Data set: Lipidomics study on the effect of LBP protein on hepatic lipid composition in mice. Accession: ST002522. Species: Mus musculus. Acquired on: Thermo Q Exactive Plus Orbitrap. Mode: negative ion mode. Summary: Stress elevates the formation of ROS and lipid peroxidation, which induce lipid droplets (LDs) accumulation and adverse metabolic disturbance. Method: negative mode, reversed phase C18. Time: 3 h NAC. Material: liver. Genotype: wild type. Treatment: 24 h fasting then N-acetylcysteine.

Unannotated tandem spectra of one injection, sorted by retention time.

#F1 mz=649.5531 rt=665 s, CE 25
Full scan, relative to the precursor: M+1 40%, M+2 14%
82.953; 4
83.024; 3
84.008; 100
191.947; 2
265.253; 2
282.279; 2
294.929; 2
301.208; 4
308.297; 9
323.195; 2
351.221; 2
534.528; 3
564.537; 43

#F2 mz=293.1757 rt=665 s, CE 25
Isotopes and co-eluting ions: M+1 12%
103.936; 1
192.114; 2
193.159; 14
220.147; 16
221.118; 1
221.154; 69
236.105; 100
249.185; 8
293.178; 52

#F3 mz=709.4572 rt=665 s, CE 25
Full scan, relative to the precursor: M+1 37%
87.924; 14
103.919; 41
123.945; 12
143.034; 7
159.933; 10
185.949; 13
301.201; 12
301.242; 11
385.228; 11
425.224; 42
443.234; 7
569.423; 7
603.433; 7
615.590; 10
617.445; 17
619.452; 9
649.440; 19
663.455; 68
663.613; 100
664.457; 16
665.468; 16
709.458; 91

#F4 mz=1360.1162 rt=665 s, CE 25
283.264; 38
284.268; 7
301.218; 13
303.232; 8
331.264; 100
332.267; 36
362.331; 4
432.515; 4
480.309; 6
658.832; 5
794.569; 54
795.575; 53
932.657; 5
1228.735; 4

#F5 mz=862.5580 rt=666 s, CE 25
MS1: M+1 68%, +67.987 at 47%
95.011; 3
140.011; 3
279.235; 5
281.253; 3
283.266; 37
297.246; 3
301.231; 8
303.233; 7
308.268; 5
311.295; 4
331.230; 2
331.264; 100
463.066; 3
480.308; 8
706.835; 3
794.571; 69
802.648; 26
862.557; 4

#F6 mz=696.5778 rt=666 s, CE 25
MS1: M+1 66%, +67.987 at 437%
103.039; 97
129.019; 16
131.034; 100
131.070; 18
138.841; 10
198.904; 11
288.274; 11
379.719; 12
538.801; 11

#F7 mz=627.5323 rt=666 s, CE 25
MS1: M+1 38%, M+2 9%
92.034; 28
170.818; 32
226.682; 100
301.233; 53

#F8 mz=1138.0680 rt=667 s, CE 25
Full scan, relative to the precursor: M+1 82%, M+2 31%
301.225; 1
528.515; 2
572.525; 1
589.536; 1
590.534; 9
871.804; 1
1120.060; 2
1138.067; 100

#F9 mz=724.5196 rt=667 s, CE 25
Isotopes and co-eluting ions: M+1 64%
99.925; 4
100.933; 9
115.920; 100
116.928; 3
158.975; 88
158.996; 1
160.892; 2
168.038; 1
279.236; 1
301.216; 3
303.233; 2
304.239; 2
305.245; 2
327.883; 1
724.524; 2

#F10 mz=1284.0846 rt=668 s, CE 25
140.011; 3
255.233; 100
256.237; 27
283.264; 52
284.268; 15
301.221; 14
452.275; 4
480.310; 4
584.875; 3
718.539; 55
719.542; 63
738.231; 3
879.360; 3
914.415; 3

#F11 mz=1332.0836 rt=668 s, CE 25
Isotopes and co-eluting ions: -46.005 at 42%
110.946; 6
241.085; 6
259.244; 8
283.265; 45
284.269; 10
301.197; 13
301.238; 22
303.233; 100
304.237; 36
331.264; 8
335.037; 8
344.022; 6
470.996; 7
480.312; 7
595.259; 7
766.541; 52
767.542; 64
1029.535; 8

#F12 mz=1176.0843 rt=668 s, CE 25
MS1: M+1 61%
89.877; 29
136.098; 26
197.229; 25
247.238; 34
301.198; 28
301.232; 56
564.535; 100
988.041; 30
